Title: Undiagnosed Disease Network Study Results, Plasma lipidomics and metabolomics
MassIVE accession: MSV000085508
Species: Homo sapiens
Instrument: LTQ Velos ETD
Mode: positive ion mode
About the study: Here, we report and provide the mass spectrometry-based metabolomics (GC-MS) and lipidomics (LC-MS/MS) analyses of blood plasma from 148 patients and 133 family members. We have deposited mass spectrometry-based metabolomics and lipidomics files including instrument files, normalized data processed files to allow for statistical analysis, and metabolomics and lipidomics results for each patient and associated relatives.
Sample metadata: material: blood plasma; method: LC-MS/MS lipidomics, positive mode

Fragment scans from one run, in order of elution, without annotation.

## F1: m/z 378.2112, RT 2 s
99.0279(60)
111.1241(22)
113.1245(29)
115.0831(48)
123.0347(29)
137.1508(20)
141.1177(15)
151.1539(7)
157.1482(51)
159.1026(13)
171.1629(9)
248.1573(31)
275.1988(12)
315.1962(18)
318.3447(12)
320.2458(8)
332.9898(9)
342.2868(8)
343.2389(32)
359.2549(11)
360.2585(78)
361.2244(100)

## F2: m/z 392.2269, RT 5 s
97.0839(18)
99.0341(27)
100.9414(14)
111.0866(9)
113.0974(26)
115.0624(13)
123.1017(12)
124.9754(9)
149.0804(12)
153.0732(10)
157.0465(32)
167.1494(8)
169.1325(11)
171.1319(10)
262.2310(15)
329.2165(17)
332.3519(11)
347.2406(12)
357.2298(50)
373.3562(13)
374.2817(68)
375.1665(100)

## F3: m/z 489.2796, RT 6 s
123.0522(7)
181.1654(9)
255.2555(9)
357.2399(10)
359.3044(17)
369.1768(11)
389.1442(8)
399.2435(7)
401.2994(14)
412.2747(8)
425.2127(9)
429.3588(13)
431.3680(12)
443.5110(8)
444.3694(11)
445.3832(17)
453.3487(13)
454.3262(12)
455.4362(9)
471.2334(95)
472.3005(100)
480.8773(80)

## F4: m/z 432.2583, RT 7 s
113.1021(6)
121.0673(4)
123.1344(5)
293.2252(5)
301.1509(5)
303.1388(6)
311.2605(4)
313.2599(7)
319.2369(6)
321.0410(11)
335.1209(7)
345.0978(9)
370.2904(7)
371.2845(5)
373.2761(14)
375.2612(10)
387.2921(14)
388.3384(5)
397.2959(13)
398.3289(13)
415.2524(73)
416.2100(100)

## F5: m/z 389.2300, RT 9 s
123.1023(5)
169.1035(4)
177.1113(4)
183.1080(5)
243.2992(4)
251.2491(4)
257.2300(5)
259.2607(4)
269.1656(5)
279.2672(4)
291.1642(5)
326.2905(5)
329.2382(15)
331.2583(7)
343.1266(8)
344.3126(5)
345.3479(5)
347.2701(4)
353.3068(14)
354.2396(19)
371.2697(79)
372.2077(100)

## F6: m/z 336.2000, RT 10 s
97.0797(14)
101.0361(10)
111.1454(8)
115.0786(15)
123.1576(8)
138.0631(7)
164.1577(8)
178.1729(8)
206.1112(7)
222.1461(7)
248.2519(7)
258.0747(8)
274.3193(8)
276.2253(11)
278.2701(13)
285.1994(7)
290.2193(10)
292.2905(13)
300.2101(18)
301.2127(15)
318.1529(100)
319.2391(62)

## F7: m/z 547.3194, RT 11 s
285.1628(7)
361.4125(8)
385.3356(9)
415.3397(10)
417.2956(42)
427.3058(14)
429.2991(6)
443.3079(8)
449.2140(18)
459.3116(14)
470.5052(7)
484.3597(8)
485.4221(8)
487.3229(25)
489.4081(13)
502.5369(7)
503.4802(9)
511.2688(13)
512.3958(28)
529.2498(100)
530.3884(58)
538.7559(15)

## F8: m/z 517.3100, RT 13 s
255.1932(15)
271.1574(11)
284.9081(9)
301.2553(9)
311.3163(24)
313.1026(10)
327.1625(13)
343.2919(12)
385.2974(16)
387.2849(40)
397.2346(29)
419.0497(30)
429.3063(20)
441.4085(12)
443.2556(16)
454.3472(10)
457.2933(30)
459.2438(34)
473.2628(11)
482.2754(29)
499.2733(100)
500.3720(64)

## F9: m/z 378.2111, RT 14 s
83.0894(8)
95.1169(19)
99.0835(41)
101.0807(22)
112.9917(36)
115.0804(25)
123.0396(27)
131.1113(10)
141.0844(27)
142.1195(10)
151.1542(9)
157.0609(49)
159.1460(11)
171.1718(12)
231.1572(11)
248.2311(37)
311.2483(9)
318.3275(10)
332.8743(10)
343.1826(25)
360.2806(69)
361.1549(100)

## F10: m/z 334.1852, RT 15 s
99.0121(25)
101.0856(40)
109.0204(26)
111.0993(19)
113.1378(21)
115.1002(23)
123.1311(21)
131.0555(12)
141.1090(8)
149.1402(17)
157.1508(26)
167.1125(14)
169.0974(36)
171.1725(29)
187.1922(9)
204.1920(11)
257.0682(10)
271.1049(8)
274.2827(8)
299.0581(16)
316.1792(59)
317.2331(100)

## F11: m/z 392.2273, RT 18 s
97.1282(21)
99.0588(24)
101.0663(10)
111.1114(13)
113.1250(29)
115.1569(14)
123.1414(12)
124.9966(8)
127.1219(9)
141.1176(9)
149.0305(11)
157.0548(25)
169.2020(9)
171.1509(9)
262.1454(12)
279.8819(6)
329.2181(21)
332.2660(13)
341.3080(10)
357.2772(31)
374.4041(59)
375.2103(100)

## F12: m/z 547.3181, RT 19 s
341.2394(9)
343.0770(13)
357.2946(10)
373.2476(13)
401.1775(12)
415.0809(10)
417.2447(64)
427.2261(20)
449.0911(24)
459.4021(16)
470.3238(11)
471.4190(18)
485.2086(11)
487.3322(35)
489.2899(21)
501.3843(11)
503.3353(18)
511.2770(9)
512.4067(32)
528.4898(28)
529.3992(100)
530.3447(60)

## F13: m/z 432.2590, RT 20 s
97.1288(7)
111.0866(4)
275.2525(4)
289.1346(7)
303.2754(7)
313.2010(6)
318.9961(5)
321.0662(7)
322.9346(7)
333.2403(5)
335.1838(5)
345.3215(7)
373.1978(14)
375.1433(5)
382.2512(4)
387.2455(4)
388.2173(7)
389.2501(5)
397.2285(9)
398.2161(10)
415.2849(65)
416.2608(100)

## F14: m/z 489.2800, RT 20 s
255.1698(8)
269.2233(9)
283.1572(13)
299.2457(10)
357.1628(12)
359.2309(22)
369.2692(17)
385.1649(7)
391.1938(15)
401.2469(12)
413.2704(14)
426.2792(9)
427.4240(8)
429.3457(16)
431.2181(16)
443.3033(17)
445.2379(20)
453.3489(10)
454.3537(28)
471.2724(100)
472.3250(62)
480.9473(71)

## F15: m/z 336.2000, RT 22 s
97.1353(11)
99.1283(14)
101.1051(11)
113.0969(7)
115.1174(19)
131.1034(7)
138.1308(5)
141.1315(4)
157.1323(7)
164.1768(6)
204.1959(6)
222.0599(9)
248.2418(8)
276.2495(16)
278.2222(6)
285.2330(5)
290.2784(10)
292.0605(5)
300.2587(17)
301.2210(12)
318.2284(100)
319.2732(52)

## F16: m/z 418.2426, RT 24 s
99.0889(7)
123.1040(13)
235.1324(7)
275.2274(7)
289.1940(8)
293.2937(13)
305.2239(8)
321.0422(11)
345.2086(11)
355.0829(7)
356.3378(11)
357.3916(10)
359.1255(22)
361.1888(18)
373.2777(19)
374.1971(7)
375.2937(10)
377.2653(9)
383.2890(19)
384.2669(23)
401.2209(100)
402.1960(75)

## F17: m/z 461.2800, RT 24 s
123.0851(13)
137.0435(6)
213.0255(6)
255.1223(17)
269.0801(11)
329.1951(12)
331.1901(7)
341.1409(20)
345.3294(7)
363.0702(12)
373.2229(12)
387.2437(7)
397.3473(8)
401.3095(26)
403.2525(12)
415.3027(14)
416.2582(9)
417.2076(8)
425.2012(11)
426.2543(30)
443.0918(100)
444.2733(92)

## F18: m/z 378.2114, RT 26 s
97.0927(38)
99.0279(54)
101.1241(17)
109.1175(11)
111.1223(24)
113.0773(33)
123.1077(29)
125.1235(11)
131.1722(9)
139.0715(11)
141.1292(35)
142.1539(9)
157.0788(38)
159.1335(13)
171.1097(19)
248.1537(25)
311.1997(10)
318.1947(12)
343.2651(30)
360.2472(67)
361.1936(100)
363.1853(9)

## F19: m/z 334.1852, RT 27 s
99.0901(16)
109.1297(10)
110.9691(12)
113.0333(24)
115.1557(21)
123.1473(15)
131.0881(11)
141.1082(9)
149.1374(17)
157.0865(29)
167.0976(17)
169.1487(24)
171.0994(41)
187.1036(8)
204.1628(9)
215.0584(9)
225.1325(7)
256.9468(9)
274.1445(7)
299.2443(20)
316.2424(61)
317.1705(100)

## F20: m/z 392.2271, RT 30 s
99.0816(26)
101.0503(10)
111.1475(10)
113.0620(26)
115.0434(9)
123.0788(13)
125.1344(8)
127.1406(7)
141.1541(8)
157.0076(26)
167.1817(8)
262.2415(10)
280.2459(6)
315.1011(7)
329.2292(15)
332.2313(7)
341.1830(11)
346.3229(8)
357.1558(36)
373.4221(9)
374.3192(53)
375.2123(100)

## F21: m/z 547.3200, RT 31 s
123.0655(10)
259.1775(11)
285.1125(12)
343.2039(12)
389.2549(12)
417.3188(69)
427.2023(20)
449.0156(17)
459.1880(23)
471.3175(14)
487.3966(30)
489.3278(20)
501.4354(12)
502.7444(13)
503.4574(11)
511.5001(16)
512.3832(26)
528.7059(35)
529.4281(100)
530.3230(68)
538.2348(11)
539.0312(10)

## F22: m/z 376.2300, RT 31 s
99.0524(39)
101.1194(4)
109.1183(3)
111.1137(6)
113.0465(12)
141.0228(7)
155.1295(4)
157.0563(54)
169.1445(7)
171.0981(5)
181.1677(5)
215.0229(5)
246.2688(4)
299.1572(9)
301.2297(4)
313.2479(6)
316.1588(6)
325.2757(4)
331.2178(8)
341.1544(46)
358.3770(24)
359.1951(100)

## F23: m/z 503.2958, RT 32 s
123.1432(10)
137.1310(7)
286.1780(8)
299.2014(10)
313.1319(9)
371.2065(22)
373.3045(22)
383.3042(14)
387.2580(8)
404.9661(24)
415.1993(14)
429.2591(15)
441.3615(9)
443.1310(25)
445.4022(14)
457.3107(14)
458.1937(8)
459.3156(20)
467.3242(13)
468.2375(21)
485.2136(100)
486.3128(86)

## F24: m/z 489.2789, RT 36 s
183.1605(9)
283.2337(10)
285.0162(11)
286.6972(7)
329.2161(12)
359.1628(19)
369.2002(11)
391.0945(25)
401.2543(17)
413.3572(8)
415.3412(9)
429.4160(8)
431.2989(14)
443.3521(12)
444.5311(10)
445.3251(9)
453.3956(9)
454.3738(20)
470.6769(20)
471.3666(100)
472.3064(87)
480.8335(83)

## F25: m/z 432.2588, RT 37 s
99.1022(4)
123.1052(5)
293.2171(4)
303.2742(7)
305.2399(4)
313.1989(6)
321.0556(6)
323.0320(4)
335.2302(5)
345.2729(8)
356.2419(4)
369.4510(6)
371.2848(4)
373.1930(8)
375.4208(9)
387.2860(7)
388.2473(5)
391.3037(4)
397.2666(10)
398.2798(11)
415.2054(57)
416.3188(100)

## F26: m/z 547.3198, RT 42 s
231.1511(9)
285.1122(12)
309.2160(10)
359.2777(16)
374.1046(10)
387.0508(12)
417.2723(47)
427.2851(21)
443.1989(11)
447.0272(10)
449.0802(33)
459.2519(17)
470.2489(13)
487.2688(28)
489.2870(18)
501.3608(10)
503.3220(15)
511.4348(12)
512.3715(34)
528.5787(42)
529.3826(100)
530.2779(65)

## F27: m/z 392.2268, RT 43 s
99.1028(29)
101.1267(8)
111.1131(10)
113.0106(33)
115.1357(11)
123.0965(14)
125.1671(9)
127.0906(8)
141.1032(10)
149.0410(11)
157.0852(24)
169.1229(8)
171.0325(6)
262.1582(11)
329.2785(11)
332.2504(11)
341.2517(13)
356.3976(10)
357.2042(41)
373.3183(16)
374.3085(55)
375.1789(100)

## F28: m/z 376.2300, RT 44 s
97.0766(11)
99.0459(35)
109.0678(4)
113.0540(11)
115.1089(5)
123.0724(7)
125.1370(5)
139.0507(4)
157.0743(47)
169.0760(8)
171.1774(7)
183.1659(4)
246.1299(5)
299.1963(8)
301.3042(6)
313.1202(5)
316.2563(6)
331.2999(6)
341.1900(42)
357.3355(4)
358.3386(21)
359.2076(100)

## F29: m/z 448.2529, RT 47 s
97.0413(14)
99.1106(17)
109.0426(15)
113.0587(12)
115.0037(17)
123.0443(19)
125.1182(9)
139.0914(9)
141.0629(8)
157.1234(14)
169.1657(22)
187.1209(8)
204.0506(9)
318.1905(34)
371.2153(12)
381.2559(13)
385.1455(11)
403.3014(8)
413.2053(37)
429.3977(9)
430.3818(28)
431.2574(100)

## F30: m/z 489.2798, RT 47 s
270.2293(6)
343.2246(6)
357.2275(6)
359.2404(23)
369.1269(7)
391.0395(10)
401.2643(14)
412.2505(6)
426.4229(11)
429.2028(16)
431.3008(17)
433.3389(6)
443.3574(10)
444.2455(6)
445.2520(13)
453.3409(7)
454.2935(15)
468.6817(6)
471.3141(100)
472.3213(70)
477.8438(6)
480.7941(82)

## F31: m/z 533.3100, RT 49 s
300.3466(11)
343.2404(11)
359.2499(15)
401.1613(16)
403.1939(49)
413.3517(13)
429.4109(10)
433.4392(11)
435.2532(20)
445.1948(22)
459.3893(12)
471.3412(12)
473.2566(37)
475.4169(30)
480.5432(10)
487.4727(15)
497.3351(14)
498.3799(35)
515.2296(100)
516.2439(83)
521.9350(12)
524.8958(90)

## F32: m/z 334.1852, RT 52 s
99.1303(14)
101.1046(34)
113.0579(25)
115.1100(24)
123.0621(11)
131.1230(7)
149.1612(13)
155.1788(11)
157.1513(16)
167.1700(16)
169.1206(17)
171.2184(26)
204.2166(9)
215.1179(12)
243.1043(8)
257.2599(8)
271.2084(13)
274.2167(10)
292.3149(9)
299.0145(18)
316.2652(39)
317.1758(100)

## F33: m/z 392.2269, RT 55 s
97.1059(20)
99.1061(21)
109.1271(9)
113.0209(33)
115.0768(14)
123.1033(10)
127.1356(9)
149.0726(12)
157.0643(36)
169.1354(7)
171.0804(9)
262.1308(9)
280.2045(10)
315.0883(11)
329.2880(12)
332.3145(9)
341.2467(8)
356.3084(8)
357.2000(30)
373.2604(12)
374.2615(56)
375.2233(100)

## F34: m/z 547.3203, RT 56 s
331.3643(9)
333.0608(10)
357.2808(10)
415.2068(9)
417.3151(33)
427.2045(16)
443.2948(10)
447.3947(9)
449.1037(20)
459.3323(27)
471.3809(11)
473.3671(13)
487.2177(37)
489.3323(24)
501.4324(11)
511.4062(13)
512.3332(29)
528.6694(34)
529.3832(100)
530.3207(52)
538.7056(18)
547.3275(99)

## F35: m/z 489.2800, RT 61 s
123.0962(10)
195.0955(10)
211.0710(10)
283.1727(12)
299.1563(10)
315.3343(10)
357.2297(13)
359.2666(23)
369.2409(16)
391.0868(18)
401.4230(11)
413.4763(10)
425.3481(11)
429.3176(15)
431.4339(13)
443.3011(10)
445.2957(12)
454.3541(24)
470.7872(17)
471.4442(78)
472.3650(100)
480.8940(77)

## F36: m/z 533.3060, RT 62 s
255.1442(10)
343.1793(12)
359.2597(15)
402.7091(14)
403.3162(39)
413.2549(25)
419.1969(15)
433.2275(16)
435.2060(19)
445.3487(14)
457.4014(11)
473.4012(37)
475.4062(20)
480.4313(12)
488.6888(12)
489.3588(13)
497.2419(20)
498.3268(30)
515.3373(100)
516.3007(79)
521.7817(20)
524.8566(88)

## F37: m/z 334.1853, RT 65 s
97.0857(32)
101.1241(38)
109.1428(15)
111.1380(11)
113.0940(16)
115.0446(23)
123.1388(17)
125.1050(8)
139.1559(11)
141.1167(8)
153.0620(8)
155.1030(7)
157.0579(19)
167.1609(12)
169.1446(22)
171.1571(27)
215.1250(8)
271.0452(7)
274.2333(16)
299.2217(29)
316.2135(42)
317.1389(100)

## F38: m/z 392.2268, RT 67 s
97.0779(16)
99.0553(23)
101.1364(7)
113.1298(24)
115.0157(13)
123.0984(12)
125.1405(6)
127.1412(6)
139.0941(6)
149.0622(7)
157.1386(27)
171.1930(9)
262.2037(6)
329.2193(10)
332.2680(7)
341.1115(8)
347.2848(6)
356.2979(8)
357.2053(29)
373.3379(9)
374.3132(49)
375.1995(100)

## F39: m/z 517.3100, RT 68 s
195.1165(9)
255.1342(13)
311.2088(9)
313.0229(13)
327.2581(19)
329.2463(14)
383.2605(11)
385.2646(14)
387.2692(35)
397.1943(22)
419.1140(17)
429.2219(11)
441.3543(17)
443.2526(12)
457.3346(17)
459.2357(20)
471.3809(15)
473.2388(16)
481.3498(11)
482.2685(23)
499.1987(100)
500.3009(51)

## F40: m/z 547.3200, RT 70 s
181.1615(13)
317.0817(14)
357.2784(14)
373.2771(17)
403.2042(15)
414.9056(13)
417.3499(53)
427.2910(18)
449.1424(31)
459.4096(25)
470.2665(17)
471.5459(16)
484.4013(13)
487.3200(31)
489.3782(24)
501.3277(18)
503.4209(13)
511.4224(18)
512.3762(34)
528.7736(58)
529.4495(100)
530.3192(94)

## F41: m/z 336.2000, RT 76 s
109.1383(8)
111.1412(7)
113.1433(5)
115.0812(19)
123.0709(10)
131.1398(8)
154.0691(5)
157.1109(10)
169.1646(5)
209.1584(6)
211.1996(6)
222.2207(12)
248.2249(14)
272.2581(5)
276.3442(11)
278.2706(11)
290.2855(5)
292.2769(6)
294.2858(6)
301.2077(13)
318.2744(100)
319.2760(46)

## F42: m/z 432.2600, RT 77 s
97.0966(3)
99.0407(5)
111.1274(4)
112.9962(7)
115.0831(3)
123.0388(5)
125.0204(3)
127.0846(3)
157.0114(4)
169.1436(4)
171.1319(4)
227.1452(3)
302.2286(7)
327.2122(3)
355.2345(5)
357.1651(3)
369.2676(4)
381.2031(5)
387.3078(3)
397.1099(15)
414.3644(11)
415.2463(100)

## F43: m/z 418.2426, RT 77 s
97.0644(64)
123.0797(100)
132.0946(40)
140.8440(44)
146.0127(46)
175.1923(51)
195.1849(48)
197.0834(48)
204.1051(42)
337.1984(50)
359.1518(67)
373.1660(50)
395.8057(49)
401.1951(54)
401.2943(60)

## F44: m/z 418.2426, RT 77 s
123.1113(7)
233.1039(6)
237.2275(11)
275.3322(11)
293.2173(9)
299.2105(11)
307.2125(8)
319.1471(11)
321.0830(8)
323.2575(6)
341.2592(6)
345.1821(6)
359.2515(24)
361.2245(19)
373.1942(9)
374.3120(7)
375.3029(13)
383.3724(13)
384.3745(9)
400.4517(11)
401.2566(100)
402.2217(73)

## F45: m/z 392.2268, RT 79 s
97.0854(26)
99.0594(22)
111.0887(19)
113.0351(26)
115.1299(16)
123.1242(13)
127.1293(8)
137.1660(8)
141.1458(9)
149.1197(8)
157.1094(24)
169.1043(9)
262.1691(12)
315.2619(9)
329.2163(16)
332.1769(10)
341.2262(11)
356.4189(9)
357.2116(44)
373.3359(12)
374.3338(77)
375.2154(100)

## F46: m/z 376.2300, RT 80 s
97.0924(11)
99.0396(42)
101.0809(5)
109.1403(5)
111.1446(6)
113.0295(14)
115.0862(5)
123.0850(8)
141.0586(8)
157.0160(52)
169.1539(8)
171.1357(4)
246.2054(4)
299.1522(12)
301.2183(4)
313.1733(6)
316.2530(8)
325.2428(5)
331.2510(4)
341.1266(41)
358.1181(25)
359.1434(100)

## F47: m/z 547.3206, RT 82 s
123.1486(9)
315.2067(10)
341.2401(9)
373.3409(9)
374.3143(11)
401.3268(11)
417.3032(50)
427.2408(19)
433.3818(9)
449.2556(31)
459.3097(18)
471.3003(17)
473.2603(11)
485.3907(16)
487.4771(12)
489.3966(19)
501.4091(14)
511.3859(11)
512.3307(34)
528.6180(28)
529.4203(100)
530.3065(63)

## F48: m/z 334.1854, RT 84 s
97.0660(40)
99.0743(17)
101.0256(29)
111.0741(9)
113.0927(24)
125.0610(10)
127.1383(8)
131.1085(10)
149.0530(19)
153.1628(7)
155.0987(11)
157.1108(11)
167.1042(17)
169.1165(34)
171.0965(26)
215.2706(12)
243.1603(9)
270.9938(11)
274.1825(12)
299.2612(10)
316.3010(55)
317.1606(100)

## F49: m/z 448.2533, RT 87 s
99.0601(13)
109.1077(10)
110.9410(8)
113.0170(12)
115.0570(14)
123.1100(12)
137.0496(6)
141.1033(8)
157.0341(15)
169.0374(24)
171.1866(7)
187.2158(6)
204.1400(6)
318.2570(35)
371.1042(9)
381.2882(8)
385.2321(9)
397.1905(6)
413.1623(31)
429.3915(10)
430.3524(20)
431.2520(100)

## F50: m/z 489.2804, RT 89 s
181.0424(7)
255.1541(9)
299.2275(8)
341.2391(9)
357.2194(9)
359.2892(21)
369.3015(14)
391.0992(9)
401.2456(16)
408.2344(8)
409.4391(7)
429.2681(10)
431.2836(21)
443.3497(11)
445.3835(9)
453.1457(17)
454.2363(14)
470.5298(12)
471.2456(100)
472.2686(78)
477.9974(10)
480.8711(85)

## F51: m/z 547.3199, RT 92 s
123.1040(9)
255.1535(8)
343.2767(12)
345.2230(9)
361.2698(11)
374.3282(8)
401.3439(9)
417.3397(45)
427.3169(13)
449.1396(20)
459.3907(17)
471.3670(8)
483.4686(9)
487.3116(30)
489.2959(17)
501.3190(12)
503.3047(9)
512.3893(25)
528.6965(20)
529.3922(100)
530.3868(57)
539.0082(8)

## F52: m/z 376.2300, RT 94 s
97.1217(12)
99.0162(36)
101.1324(4)
109.0421(5)
111.0202(7)
113.0594(11)
115.1469(8)
123.0627(10)
127.0805(4)
141.1161(7)
153.1373(4)
157.0263(50)
169.0591(7)
171.1539(5)
183.1015(5)
299.1471(7)
313.2146(7)
316.2274(6)
331.1651(8)
341.1465(44)
358.4039(23)
359.2056(100)

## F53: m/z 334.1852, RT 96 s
97.1153(39)
99.1203(29)
101.1163(41)
111.1040(18)
113.0904(27)
115.1358(26)
139.0812(10)
141.1194(13)
149.1461(20)
153.1212(11)
157.1757(15)
167.1701(20)
171.1363(22)
187.1194(8)
204.1328(8)
229.1283(8)
257.1357(8)
289.2956(10)
292.2485(9)
299.1616(19)
316.2446(46)
317.1735(100)

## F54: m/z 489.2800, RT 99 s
123.1295(8)
211.1078(7)
299.1095(7)
327.0225(7)
359.2391(14)
369.1870(11)
385.2769(9)
389.2336(11)
390.9737(12)
401.3464(14)
412.2165(8)
428.7227(10)
429.3916(16)
431.3987(18)
443.3159(10)
444.3425(7)
445.3162(10)
453.3693(11)
454.2850(28)
471.2267(100)
472.2501(63)
480.7251(34)

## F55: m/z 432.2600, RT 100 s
97.0952(4)
99.0331(6)
101.0872(2)
111.0525(4)
113.0677(5)
123.0429(5)
125.0747(3)
127.0455(3)
153.0456(3)
157.0131(4)
169.1538(3)
171.1712(5)
302.2772(6)
320.9442(3)
355.1456(5)
369.2605(5)
381.2365(5)
387.3196(4)
396.4015(3)
397.1848(16)
414.3476(12)
415.2257(100)

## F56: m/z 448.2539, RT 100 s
97.0407(12)
99.0221(19)
108.9955(11)
111.1212(9)
113.0218(10)
115.0725(14)
123.1621(15)
141.0847(11)
157.0620(15)
169.0757(29)
187.0465(8)
204.1850(11)
318.1800(34)
371.2516(12)
381.2293(9)
385.1514(8)
397.2607(7)
403.2576(10)
413.1700(30)
429.4234(9)
430.4678(34)
431.2113(100)

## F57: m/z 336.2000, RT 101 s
95.0982(4)
97.0951(9)
101.1038(14)
111.1501(6)
113.1536(6)
115.1361(10)
123.0939(15)
137.1139(7)
141.0957(4)
157.1162(7)
204.1154(4)
222.2086(10)
248.2840(5)
269.2164(4)
273.3329(6)
276.1588(6)
277.1573(5)
278.2606(10)
300.3010(23)
301.3147(17)
318.2040(100)
319.1703(43)

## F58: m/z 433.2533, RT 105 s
97.0584(13)
99.0186(17)
101.1207(6)
111.1415(6)
113.0985(14)
115.1294(9)
123.1111(13)
127.0898(6)
141.1676(9)
157.0530(12)
169.0773(8)
171.1715(6)
304.2331(9)
357.1749(6)
371.3073(6)
374.3108(12)
383.1508(9)
389.3092(8)
399.2033(39)
415.3683(14)
416.2941(33)
417.2245(100)

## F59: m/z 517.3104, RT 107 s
123.0668(13)
251.1253(9)
253.1237(14)
255.2061(14)
271.1790(19)
300.2679(18)
311.1008(19)
313.1440(10)
327.2163(22)
329.2158(8)
385.1752(11)
387.1624(48)
419.0763(25)
429.2595(28)
440.1709(8)
441.1303(12)
443.2220(13)
457.2214(16)
459.1435(24)
482.3551(34)
499.2737(100)
500.2682(71)

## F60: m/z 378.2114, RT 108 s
85.1106(11)
95.1328(19)
97.0678(53)
99.0964(76)
101.0926(34)
109.0604(21)
111.1029(22)
113.0089(47)
115.0288(55)
123.0599(41)
139.1015(13)
141.0763(31)
157.0380(56)
159.0933(13)
231.0799(14)
248.0167(33)
256.9368(10)
318.0917(14)
334.3648(10)
343.1609(33)
360.1401(100)
361.2030(92)

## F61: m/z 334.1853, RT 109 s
97.0688(25)
99.0220(18)
101.0620(26)
109.1068(13)
111.0408(12)
113.0647(28)
125.1276(10)
127.0364(6)
131.1443(7)
140.9966(10)
149.0062(11)
155.1900(6)
157.0620(19)
167.1069(13)
169.1138(32)
171.1546(29)
257.2234(6)
271.2001(9)
289.2842(6)
299.1191(23)
316.2176(37)
317.1307(100)

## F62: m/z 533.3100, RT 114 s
255.1502(9)
267.2204(11)
343.2838(23)
345.2989(9)
359.2906(8)
389.4115(8)
403.2710(34)
413.2533(11)
417.2934(9)
433.2453(10)
435.1476(20)
445.1356(20)
459.3861(11)
473.4286(28)
475.3697(21)
489.2354(13)
497.4744(11)
498.3839(27)
515.2902(100)
516.3006(80)
521.7570(14)
524.9579(68)

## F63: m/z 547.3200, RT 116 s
169.1549(11)
211.1023(10)
345.1915(11)
415.3300(13)
417.2972(72)
427.2200(14)
443.2325(13)
449.0868(20)
459.2774(13)
471.2880(10)
472.1505(12)
485.3201(10)
487.2719(43)
489.3663(26)
496.2669(11)
503.3878(17)
511.2758(13)
512.2928(35)
528.6568(39)
529.4437(100)
530.3405(73)
538.6088(12)
